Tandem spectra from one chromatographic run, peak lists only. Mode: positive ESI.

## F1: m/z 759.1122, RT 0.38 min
121.0660;39 122.0695;2 138.0921;17 540.0031;3 622.0281;100 623.0313;11 624.0306;2

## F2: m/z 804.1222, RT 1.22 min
165.0907;4 181.0840;100 182.0876;12 183.0997;90 184.1047;8 644.0131;7

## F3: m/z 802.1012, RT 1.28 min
165.0897;2 181.0845;100 182.0896;13 183.0724;3 183.1006;58 184.1027;4 622.0228;4 644.0108;8 645.0237;4

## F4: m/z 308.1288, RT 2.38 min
94.0670;4 141.0714;4 159.0823;3 169.0648;3 173.0612;3 187.0742;6 197.0601;10 198.0670;2 215.0715;100 216.0757;9 308.1269;51

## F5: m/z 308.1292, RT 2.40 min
93.0591;3 94.0669;2 106.0658;4 159.0820;4 169.0668;3 173.0593;3 187.0744;3 197.0610;10 215.0718;100 216.0742;14 308.1278;44

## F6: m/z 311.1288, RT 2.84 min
105.0356;10 149.0626;9 155.0892;7 165.0699;7 181.0666;4 183.0815;9 207.0843;5 210.0697;4 211.0769;100 212.0767;11 213.0819;6 218.0709;6 225.0922;21 235.0792;10 237.0938;5 249.0886;5 251.1082;4 253.0846;9 257.0961;7 275.1094;8 276.1093;5

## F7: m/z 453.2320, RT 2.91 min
211.0774;4 435.2207;73 436.2226;15 451.2165;21 453.2295;100

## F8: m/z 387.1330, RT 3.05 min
151.0091;2 195.0341;38 196.0384;5 213.0444;94 214.0444;6 229.0175;6 231.0549;100 232.0574;8 249.0664;36 250.0713;6

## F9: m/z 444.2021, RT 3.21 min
100.0773;2 101.0598;5 142.0862;3 160.0977;15 211.0765;100 212.0796;19 223.0757;2 225.0906;11 226.0971;2 235.0759;4 239.1046;2 241.0846;5 245.0965;3 248.0856;2 249.0920;5 253.0869;13 263.1052;6 267.1027;6 273.0905;3 285.1125;18 286.1139;4 291.1017;4 352.1544;5 370.1626;5 380.1819;3 444.2017;79

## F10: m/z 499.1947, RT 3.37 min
85.0286;1 127.0494;1 158.9978;2 181.0519;2 203.0534;2 211.0743;2 253.1254;1 258.0840;1 259.0939;1 261.1134;1 265.1461;1 267.0880;2 267.1599;2 268.1577;2 279.1236;1 337.1074;1 496.1836;1 497.1855;1 497.2330;1 499.1935;100

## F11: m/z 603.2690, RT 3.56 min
227.0602;35 228.0633;3 245.0709;43 246.0759;4 263.0812;35 264.0831;3 415.1649;100 416.1692;20 417.1695;4 433.1747;2

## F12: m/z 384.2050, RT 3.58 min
133.0881;5 149.0612;4 211.0740;4 260.1279;4 381.6991;8 384.2054;100

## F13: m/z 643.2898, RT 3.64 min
199.0762;2 211.0764;100 212.0801;15 223.0762;2 225.0921;10 237.0916;4 251.1073;10 252.1116;2 253.0867;37 254.0900;6 261.1288;4 267.1029;4 269.1181;14 270.1213;3 275.1074;8 279.1389;15 280.1426;3 293.1179;15 294.1221;4 297.1492;5 311.1286;64 312.1318;13 329.1389;4

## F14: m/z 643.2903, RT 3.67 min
199.0750;3 211.0764;100 212.0792;18 213.0842;2 223.0792;2 225.0924;13 226.0951;2 237.0929;5 251.1087;11 252.1076;2 253.0860;34 254.0867;7 257.0962;2 261.1310;5 267.1001;3 269.1183;16 275.1077;12 279.1389;25 280.1435;4 291.1028;4 293.1187;15 294.1209;5 297.1478;8 311.1286;56 312.1284;11 313.1286;6 329.1345;2 641.3353;15

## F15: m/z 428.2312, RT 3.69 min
89.0604;2 133.0854;3 177.1118;2 211.0756;2 213.0887;2 225.0959;3 251.0834;2 425.2225;5 425.7267;4 428.2305;100

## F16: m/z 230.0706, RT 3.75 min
77.0398;10 95.0494;4 100.9922;7 105.0349;99 106.0383;9 117.0029;6 145.0176;10 147.9846;12 149.0606;34 150.0644;5 160.9921;100 161.9952;7 163.0285;5 164.9842;2 165.9943;10 179.0024;73 180.0054;4 184.0058;6 197.0134;57 198.0158;4 215.0233;24

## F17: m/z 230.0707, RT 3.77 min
77.0397;19 78.0422;3 95.0508;5 100.9928;6 105.0043;3 105.0348;100 106.0380;14 117.0015;10 143.0295;3 145.0175;9 147.9844;20 148.9907;3 149.0603;36 150.0633;5 152.0294;4 160.9918;86 161.9976;4 163.0273;3 165.0397;8 165.9944;11 179.0022;72 180.0064;5 182.9913;3 184.0051;4 197.0132;64 198.0148;5 215.0226;29 216.0257;3

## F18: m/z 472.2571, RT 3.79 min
107.0531;2 149.0577;2 211.0763;2 221.1373;2 233.0788;12 249.0989;2 261.1104;14 262.1150;2 263.1284;13 265.1411;7 267.1563;2 281.0280;2 283.0907;2 469.2497;7 469.7459;2 472.2562;100

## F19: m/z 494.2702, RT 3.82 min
89.0609;1 137.0622;1 149.0626;1 161.0608;1 167.0789;1 177.1163;1 205.0847;1 211.0764;1 233.0825;1 249.0941;1 251.1667;1 267.1011;1 277.1172;1 281.1145;1 281.1382;1 281.1725;1 283.1499;1 289.1413;1 291.0990;1 309.1488;1 359.1305;1 371.1337;1 372.1263;1 427.1847;1 439.1843;1 457.2019;1 469.2486;1 469.7465;1 475.2061;1 491.2588;2 491.7637;3 492.2670;1 494.2701;100

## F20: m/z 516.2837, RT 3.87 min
89.0605;1 133.0869;1 177.1125;1 233.0789;1 305.1366;5 306.1366;1 307.1550;2 513.2715;3 513.7751;1 516.2834;100

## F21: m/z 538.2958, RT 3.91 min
133.0891;1 177.1160;1 233.0855;1 333.0644;5 355.0453;2 383.0966;1 535.2869;3 535.7819;1 536.2971;1 538.2960;100

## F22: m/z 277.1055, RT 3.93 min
105.0722;7 107.0510;20 132.0593;2 133.0669;14 147.0807;7 155.0408;2 159.0801;3 161.0978;3 191.0590;3 213.0555;2 277.1052;100

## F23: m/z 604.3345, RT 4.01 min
89.0596;1 133.0845;1 144.0811;1 177.1133;1 233.0828;1 377.1040;1 601.3224;1 601.8270;1 604.3344;100

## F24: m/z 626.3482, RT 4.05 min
414.9803;2 456.9856;3 478.9894;5 540.0049;3 541.0097;9 542.0098;3 559.0252;4 622.0256;4 623.0312;100 624.0334;30 626.3508;34

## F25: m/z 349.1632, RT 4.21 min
261.1115;4 280.0744;3 333.2083;5 349.1627;100

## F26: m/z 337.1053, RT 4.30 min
335.0418;4 335.1817;100 337.1084;16

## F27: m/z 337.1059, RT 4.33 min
107.0498;2 335.1837;100 337.1039;13

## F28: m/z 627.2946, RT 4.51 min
107.0512;15 173.0987;7 181.0511;9 209.0844;9 225.0928;8 261.1111;65 262.1149;9 277.0743;11 295.0855;14 313.0534;11 331.0587;14 345.0637;16 383.1651;16 387.0493;8 387.1566;7 391.2117;9 399.1581;8 401.1772;13 402.1743;10 426.1760;10 487.1939;10 488.2007;9 501.2079;11 502.2111;8 513.2000;10 519.2151;8 531.2222;11 542.0074;8 555.2527;53 556.2510;14 573.2625;78 574.2666;28 575.2699;10 591.2792;22 624.0328;100 625.0322;11

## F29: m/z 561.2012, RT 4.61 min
160.9923;22 179.0021;21 197.0145;15 201.0421;3 215.0247;7 237.0436;4 261.1100;28 262.1141;9 277.0746;22 278.0839;4 295.0860;42 296.0908;6 313.0977;25 314.0991;2 323.0815;100 323.1834;3 324.0848;13 325.0799;2 325.2021;4 341.0922;27 342.0948;5 399.1119;3 417.1239;2 515.1967;4

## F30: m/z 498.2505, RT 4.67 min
211.0802;2 259.0952;77 260.1011;10 261.1107;100 262.1147;9 437.1741;2 498.2540;3

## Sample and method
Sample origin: Homo sapiens
Acquired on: maXis
Study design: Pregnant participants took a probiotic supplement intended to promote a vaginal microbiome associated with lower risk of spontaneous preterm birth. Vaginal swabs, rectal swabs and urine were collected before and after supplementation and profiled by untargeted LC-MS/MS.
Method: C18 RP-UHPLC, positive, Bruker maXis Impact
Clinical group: pregnant
Treatment: before probiotic supplement
Material: rectal swab
Study: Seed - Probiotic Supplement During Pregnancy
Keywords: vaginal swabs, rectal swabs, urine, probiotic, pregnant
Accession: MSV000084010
